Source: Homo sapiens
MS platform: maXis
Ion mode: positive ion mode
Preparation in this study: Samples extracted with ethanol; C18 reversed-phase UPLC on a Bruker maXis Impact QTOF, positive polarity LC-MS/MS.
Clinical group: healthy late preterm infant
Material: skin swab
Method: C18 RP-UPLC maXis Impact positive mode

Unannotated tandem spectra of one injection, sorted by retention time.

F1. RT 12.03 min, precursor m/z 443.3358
443.2568 5
443.3350 100

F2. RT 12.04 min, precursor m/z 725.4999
497.3206 9
725.4910 100

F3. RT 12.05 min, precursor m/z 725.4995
190.9011 6
409.2678 6
438.2972 6
525.3592 6
725.4980 100

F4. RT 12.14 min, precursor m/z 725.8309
467.3057 2
496.8334 2
525.3640 2
724.2540 4
725.8298 100

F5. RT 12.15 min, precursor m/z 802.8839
438.3000 3
467.3103 3
467.8027 2
505.3315 2
525.3359 2
554.3713 3
583.4030 2
679.4720 2
737.5036 2
795.5377 4
802.8839 100

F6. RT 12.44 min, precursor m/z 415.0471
105.0339 33
149.0594 100
150.0632 11
150.9842 12
168.9934 5
195.0105 10
212.9836 10
220.9904 4
230.9951 4
238.9986 15
257.0101 4
265.0146 4
283.0251 26
284.0282 4
